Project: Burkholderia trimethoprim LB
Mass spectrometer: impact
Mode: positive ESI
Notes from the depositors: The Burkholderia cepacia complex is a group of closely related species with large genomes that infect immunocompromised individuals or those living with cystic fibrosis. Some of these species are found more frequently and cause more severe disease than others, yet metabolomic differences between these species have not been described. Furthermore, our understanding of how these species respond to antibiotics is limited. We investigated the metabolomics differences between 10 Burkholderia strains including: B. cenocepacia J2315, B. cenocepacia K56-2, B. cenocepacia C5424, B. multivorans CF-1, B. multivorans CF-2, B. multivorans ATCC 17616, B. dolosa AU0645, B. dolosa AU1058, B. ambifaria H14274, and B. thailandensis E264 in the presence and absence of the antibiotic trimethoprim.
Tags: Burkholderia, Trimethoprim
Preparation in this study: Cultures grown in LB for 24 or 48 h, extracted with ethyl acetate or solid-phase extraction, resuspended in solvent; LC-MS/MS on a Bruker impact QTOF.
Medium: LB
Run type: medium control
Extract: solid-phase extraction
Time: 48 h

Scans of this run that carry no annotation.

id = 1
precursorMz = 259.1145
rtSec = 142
mass	I(rel)
70.065	0.111
84.080	0.133
107.048	0.038
120.079	0.103
259.114	1.000
END

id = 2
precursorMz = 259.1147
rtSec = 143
mass	I(rel)
70.064	0.053
84.080	0.130
110.070	0.050
120.081	0.123
259.115	1.000
END

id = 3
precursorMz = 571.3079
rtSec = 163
mass	I(rel)
70.065	0.143
72.080	0.048
133.061	0.051
197.129	0.048
213.087	0.056
215.138	0.329
216.142	0.046
230.113	1.000
231.115	0.108
243.133	0.079
342.203	0.031
571.306	0.190
END

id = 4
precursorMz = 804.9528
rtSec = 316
mass	I(rel)
127.087	0.032
155.082	0.137
229.155	1.000
230.158	0.127
302.151	0.095
308.199	0.047
376.224	0.066
527.284	0.035
530.298	0.896
531.302	0.281
532.305	0.050
638.352	0.040
END

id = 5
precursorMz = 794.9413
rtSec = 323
mass	I(rel)
127.087	0.037
155.082	0.115
229.155	1.000
230.158	0.144
302.150	0.083
376.224	0.073
530.298	0.664
531.301	0.216
532.304	0.049
END

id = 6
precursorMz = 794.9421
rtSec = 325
mass	I(rel)
127.087	0.031
155.081	0.131
229.155	1.000
230.158	0.129
302.150	0.086
376.224	0.070
399.204	0.031
530.298	0.676
531.301	0.202
532.304	0.035
END

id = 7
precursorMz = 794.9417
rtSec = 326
mass	I(rel)
127.087	0.034
155.082	0.125
229.155	1.000
230.158	0.129
302.150	0.095
376.224	0.063
399.202	0.030
530.298	0.660
531.301	0.218
532.306	0.037
END

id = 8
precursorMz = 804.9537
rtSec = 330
mass	I(rel)
70.065	0.039
127.087	0.041
155.082	0.146
229.155	1.000
230.158	0.130
302.152	0.101
308.197	0.051
376.224	0.068
399.204	0.033
409.246	0.033
530.299	0.913
531.302	0.288
532.304	0.057
638.354	0.039
END

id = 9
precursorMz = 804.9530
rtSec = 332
mass	I(rel)
70.065	0.041
120.081	0.030
127.086	0.044
155.081	0.142
229.155	1.000
230.158	0.125
302.150	0.100
308.197	0.038
376.223	0.065
427.254	0.034
530.298	0.840
531.301	0.253
532.304	0.042
638.351	0.032
END

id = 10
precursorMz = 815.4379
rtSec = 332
mass	I(rel)
70.065	0.035
120.081	0.047
127.087	0.049
155.081	0.163
183.149	0.031
217.134	0.034
229.154	1.000
230.114	0.068
230.158	0.135
244.129	0.061
245.128	0.035
302.151	0.090
337.224	0.065
365.219	0.094
376.223	0.081
399.203	0.033
530.298	0.810
531.301	0.262
532.303	0.048
594.325	0.124
595.330	0.043
END

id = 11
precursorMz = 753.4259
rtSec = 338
mass	I(rel)
70.065	0.087
171.113	0.031
199.108	0.058
215.139	0.281
216.143	0.038
217.134	0.147
226.119	0.065
227.103	0.223
229.117	0.035
229.155	0.047
230.114	0.031
245.128	0.124
247.128	0.037
268.166	0.100
316.186	0.037
326.171	0.044
326.208	0.036
340.162	0.099
344.182	1.000
360.193	0.062
453.248	0.058
491.253	0.051
588.305	0.146
653.362	0.154
654.363	0.054
751.371	0.060
753.433	0.176
END

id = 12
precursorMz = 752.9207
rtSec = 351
mass	I(rel)
70.065	0.115
173.129	0.052
215.139	1.000
216.143	0.134
226.119	0.183
230.114	0.073
308.197	0.049
316.187	0.128
331.162	0.038
340.162	0.335
341.165	0.058
357.189	0.045
360.193	0.058
391.233	0.030
409.245	0.051
425.251	0.091
426.238	0.047
453.247	0.234
454.249	0.057
522.268	0.043
523.258	0.032
537.304	0.062
540.280	0.060
545.293	0.058
620.342	0.045
635.351	0.053
636.342	0.041
638.351	0.115
639.357	0.041
653.363	0.754
654.366	0.249
655.371	0.051
752.923	0.504
END

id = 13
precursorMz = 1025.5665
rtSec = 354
mass	I(rel)
70.065	0.026
120.081	0.024
199.144	0.041
245.114	0.098
342.181	0.145
343.184	0.031
355.161	0.058
356.147	0.033
359.209	0.022
373.172	0.038
427.271	0.047
453.213	0.021
455.265	0.217
456.268	0.056
472.292	0.077
473.295	0.021
486.271	0.067
554.334	0.036
555.330	0.077
556.333	0.023
566.299	0.022
583.325	0.593
584.328	0.188
585.331	0.038
653.403	0.061
654.404	0.034
682.393	0.076
683.397	0.030
730.378	0.022
781.462	0.146
782.466	0.065
810.406	0.023
827.432	0.574
828.434	0.247
829.437	0.062
1025.571	1.000
END

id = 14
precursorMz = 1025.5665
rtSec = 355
mass	I(rel)
70.065	0.024
120.081	0.022
148.060	0.021
199.144	0.039
245.114	0.092
296.196	0.022
314.188	0.021
342.182	0.141
343.185	0.028
355.162	0.059
356.147	0.034
358.213	0.023
359.210	0.024
373.173	0.036
427.271	0.047
455.266	0.206
456.269	0.056
472.292	0.073
486.271	0.069
554.335	0.033
555.331	0.074
556.334	0.022
566.301	0.022
583.325	0.556
584.328	0.185
585.332	0.035
653.405	0.055
654.404	0.031
682.394	0.068
683.397	0.027
781.463	0.132
782.466	0.058
827.432	0.516
828.435	0.222
829.438	0.056
1025.570	1.000
END

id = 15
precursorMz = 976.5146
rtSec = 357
mass	I(rel)
70.065	0.068
136.076	0.033
155.082	0.053
183.149	0.084
211.144	0.072
217.134	0.201
218.138	0.029
235.144	0.072
245.129	0.180
246.132	0.029
252.135	0.062
261.125	0.029
263.139	0.177
264.144	0.029
268.166	0.052
316.187	0.218
317.190	0.042
326.209	0.073
337.224	0.242
338.226	0.048
340.161	0.029
360.193	0.105
365.219	0.296
366.224	0.061
373.209	0.103
399.204	0.061
470.262	0.911
471.266	0.227
472.266	0.030
617.333	0.040
714.382	0.071
976.514	1.000
END

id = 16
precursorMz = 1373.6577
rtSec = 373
mass	I(rel)
212.104	0.008
229.155	0.010
440.251	0.108
441.253	0.026
553.336	0.017
916.404	0.011
934.417	0.099
935.420	0.042
936.423	0.013
1086.547	0.009
1145.515	0.015
1356.645	0.008
1373.660	1.000
END

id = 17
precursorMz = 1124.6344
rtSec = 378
mass	I(rel)
199.144	0.030
229.118	0.016
296.196	0.022
314.186	0.015
342.182	0.102
343.184	0.023
344.182	0.114
345.185	0.019
359.209	0.017
427.270	0.020
454.229	0.052
455.224	0.023
455.265	0.128
456.268	0.032
472.240	0.068
472.292	0.042
473.245	0.016
486.272	0.029
554.336	0.016
555.332	0.036
583.325	0.349
584.328	0.115
585.331	0.028
653.404	0.049
654.404	0.022
682.393	0.041
683.395	0.015
753.465	0.014
781.462	0.172
782.464	0.085
783.467	0.017
909.473	0.014
926.498	0.431
927.501	0.206
928.503	0.055
1124.635	1.000
END

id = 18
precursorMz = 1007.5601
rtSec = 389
mass	I(rel)
213.124	0.036
217.132	0.036
229.154	0.098
245.127	0.057
263.138	0.038
286.177	0.030
342.182	0.033
344.184	0.040
360.191	0.064
383.228	0.898
384.231	0.219
472.241	0.040
507.258	0.031
583.322	0.062
627.349	0.273
628.352	0.107
781.460	0.089
782.465	0.050
889.480	1.000
890.483	0.554
891.487	0.153
926.498	0.196
927.500	0.112
1005.529	0.031
END

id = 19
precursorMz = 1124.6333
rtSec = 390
mass	I(rel)
199.144	0.024
296.197	0.022
342.180	0.093
343.184	0.020
344.181	0.107
345.184	0.016
427.270	0.021
454.228	0.049
455.219	0.023
455.264	0.129
456.267	0.034
472.239	0.077
472.290	0.039
473.242	0.017
486.271	0.032
554.333	0.022
555.330	0.043
583.323	0.482
584.326	0.158
585.328	0.038
653.402	0.076
654.404	0.036
682.392	0.061
683.395	0.023
753.467	0.020
781.461	0.263
782.464	0.123
783.466	0.027
909.473	0.016
926.498	0.531
927.500	0.263
928.503	0.072
1124.635	1.000
END

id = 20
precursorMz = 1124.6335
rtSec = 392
mass	I(rel)
199.144	0.027
296.196	0.022
342.181	0.098
343.184	0.020
344.181	0.111
345.184	0.021
359.208	0.016
427.270	0.023
454.229	0.051
455.219	0.024
455.264	0.135
456.268	0.036
472.239	0.078
472.291	0.040
473.243	0.018
486.271	0.033
554.333	0.024
555.329	0.044
583.323	0.517
584.326	0.164
585.328	0.042
653.402	0.079
654.405	0.036
682.393	0.063
683.396	0.026
753.467	0.020
781.461	0.268
782.464	0.117
783.467	0.029
809.419	0.016
827.429	0.018
909.476	0.018
926.498	0.530
927.501	0.266
928.504	0.072
1124.637	1.000
END

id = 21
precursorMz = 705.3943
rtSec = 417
mass	I(rel)
70.065	0.171
86.097	0.044
116.071	0.032
183.150	0.066
211.145	0.041
213.087	0.054
217.135	0.033
229.155	0.051
230.113	1.000
231.117	0.106
244.128	0.046
310.212	0.068
337.224	0.080
365.219	0.056
409.281	0.040
705.397	0.271
END

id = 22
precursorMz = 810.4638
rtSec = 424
mass	I(rel)
70.065	0.087
200.140	0.032
211.144	0.043
215.139	0.154
217.135	0.038
228.134	0.032
229.155	0.097
244.128	0.055
245.127	0.044
263.139	0.214
301.249	0.089
360.192	1.000
361.196	0.206
362.202	0.032
459.261	0.030
808.447	0.038
810.465	0.295
END

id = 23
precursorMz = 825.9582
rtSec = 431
mass	I(rel)
70.065	0.079
101.071	0.038
197.129	0.077
199.108	0.099
227.103	0.333
229.119	0.078
229.155	0.045
230.114	0.241
244.129	0.053
245.129	0.052
247.129	0.068
296.197	0.180
298.176	0.055
331.162	0.178
342.182	0.063
344.182	1.000
345.186	0.189
367.272	0.040
395.266	0.123
397.246	0.061
430.230	0.054
454.230	0.042
455.266	0.088
472.241	0.048
496.315	0.063
527.283	0.043
583.325	0.225
584.328	0.072
608.344	0.038
626.353	0.104
627.356	0.040
707.411	0.069
725.419	0.475
726.422	0.187
727.424	0.040
825.959	0.644
END

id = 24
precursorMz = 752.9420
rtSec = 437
mass	I(rel)
70.065	0.089
86.096	0.047
116.070	0.038
183.149	0.058
211.145	0.080
217.135	0.045
229.155	0.159
230.116	0.037
244.128	0.044
245.114	0.043
263.139	0.289
360.192	1.000
361.195	0.203
362.198	0.036
752.942	0.163
END

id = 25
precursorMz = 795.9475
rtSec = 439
mass	I(rel)
70.065	0.193
101.071	0.036
136.076	0.042
155.082	0.067
183.148	0.081
199.107	0.034
211.145	0.111
215.139	1.000
216.142	0.102
229.154	0.126
230.113	0.099
235.145	0.038
244.130	0.050
245.115	0.086
302.148	0.067
316.187	0.128
325.187	0.052
344.182	0.039
545.292	0.048
638.351	0.037
739.410	0.141
740.416	0.056
787.438	0.048
795.944	0.612
END

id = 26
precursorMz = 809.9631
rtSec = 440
mass	I(rel)
70.065	0.043
200.139	0.035
215.139	0.031
263.139	0.224
264.142	0.035
360.192	1.000
361.195	0.212
459.261	0.042
806.939	0.032
807.440	0.047
809.963	0.149
END

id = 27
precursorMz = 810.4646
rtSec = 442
mass	I(rel)
70.065	0.049
200.140	0.036
263.139	0.218
264.142	0.038
360.192	1.000
361.195	0.224
362.198	0.033
459.260	0.037
807.440	0.038
807.944	0.039
810.465	0.199
END

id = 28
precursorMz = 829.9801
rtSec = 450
mass	I(rel)
70.065	0.097
86.097	0.049
169.133	0.034
197.128	0.065
213.160	0.043
217.131	0.042
226.117	0.040
229.155	0.091
230.114	0.104
244.129	0.039
245.114	1.000
246.117	0.128
310.216	0.047
325.190	0.080
342.182	0.036
355.162	0.033
424.257	0.045
583.330	0.074
732.372	0.079
732.877	0.071
827.430	0.158
828.431	0.087
829.981	0.433
END

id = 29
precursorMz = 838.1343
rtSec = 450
mass	I(rel)
70.065	0.071
86.096	0.041
101.072	0.035
197.128	0.036
226.118	0.052
229.153	0.045
230.115	0.036
245.113	1.000
246.117	0.122
340.161	0.057
342.182	0.061
453.246	0.053
455.265	0.053
583.324	0.093
584.329	0.037
653.362	0.084
654.365	0.036
827.430	0.077
836.470	0.039
838.133	0.511
END

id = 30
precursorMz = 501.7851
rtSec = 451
mass	I(rel)
70.065	0.325
86.096	0.039
120.080	0.049
127.085	0.063
136.075	0.089
155.081	0.093
183.149	0.201
211.143	0.113
217.133	0.058
229.155	1.000
230.157	0.144
245.129	0.047
284.140	0.036
302.149	0.045
328.224	0.034
END

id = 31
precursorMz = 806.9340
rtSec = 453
mass	I(rel)
70.065	0.120
133.060	0.032
155.082	0.058
183.149	0.066
211.144	0.040
213.086	0.042
215.140	0.031
230.113	1.000
231.116	0.111
245.119	0.053
302.150	0.031
310.211	0.031
337.223	0.062
365.219	0.059
594.325	0.062
611.356	0.076
612.361	0.034
774.420	0.045
806.934	0.363
END

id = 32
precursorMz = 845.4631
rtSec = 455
mass	I(rel)
70.065	0.088
86.097	0.046
169.134	0.044
173.129	0.057
197.129	0.048
226.119	0.077
229.155	0.043
230.113	0.056
245.113	1.000
246.116	0.142
296.197	0.046
340.162	0.143
342.179	0.043
355.163	0.039
425.250	0.052
453.247	0.120
455.265	0.044
583.326	0.058
653.361	0.068
827.429	0.038
843.400	0.276
845.462	0.909
END

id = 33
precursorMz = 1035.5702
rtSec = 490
mass	I(rel)
70.065	0.034
229.155	0.052
245.113	1.000
246.115	0.118
308.195	0.035
342.182	0.052
344.181	0.067
355.163	0.050
373.172	0.052
409.243	0.045
455.264	0.059
519.294	0.038
583.324	0.154
584.327	0.049
638.350	0.068
827.433	0.155
828.429	0.072
848.448	0.036
1032.609	0.116
1033.541	0.054
1035.570	0.902
END

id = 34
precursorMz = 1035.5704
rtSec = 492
mass	I(rel)
229.155	0.075
245.113	1.000
246.117	0.104
308.160	0.039
308.197	0.045
342.179	0.040
344.181	0.041
355.164	0.051
373.171	0.077
409.245	0.056
455.268	0.046
583.325	0.147
584.329	0.047
638.352	0.070
827.431	0.183
828.432	0.078
848.452	0.041
930.017	0.052
930.522	0.035
931.022	0.036
1032.609	0.106
1033.047	0.042
1035.573	0.916
END

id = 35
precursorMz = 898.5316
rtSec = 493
mass	I(rel)
70.065	0.073
86.097	0.034
101.071	0.038
199.107	0.083
227.103	0.257
229.119	0.062
229.155	0.034
230.116	0.034
245.115	0.049
247.129	0.051
251.150	0.058
342.182	0.054
344.182	1.000
345.186	0.152
346.187	0.032
455.266	0.035
583.324	0.071
869.560	0.088
870.565	0.035
898.529	0.981
END

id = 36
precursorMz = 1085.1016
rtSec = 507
mass	I(rel)
227.103	0.138
245.115	0.035
308.195	0.041
326.171	0.032
342.183	0.032
344.182	1.000
345.186	0.155
346.187	0.039
409.245	0.065
472.241	0.055
519.293	0.031
537.308	0.038
583.325	0.120
584.328	0.048
638.352	0.067
926.498	0.159
927.505	0.074
979.553	0.037
980.052	0.042
1032.601	0.068
1033.617	0.048
1085.104	0.863
END

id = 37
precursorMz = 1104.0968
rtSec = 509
mass	I(rel)
227.102	0.072
344.182	0.528
345.184	0.067
583.322	0.052
1104.086	1.000
END

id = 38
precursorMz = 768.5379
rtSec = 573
mass	I(rel)
376.259	0.444
377.262	0.092
393.285	0.168
394.286	0.048
395.233	0.037
398.241	1.000
END

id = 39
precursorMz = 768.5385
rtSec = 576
mass	I(rel)
376.259	0.415
377.262	0.085
393.286	0.157
394.288	0.045
395.232	0.047
398.241	1.000
582.858	0.037
END

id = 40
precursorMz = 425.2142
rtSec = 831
mass	I(rel)
365.196	0.050
425.214	1.000
END
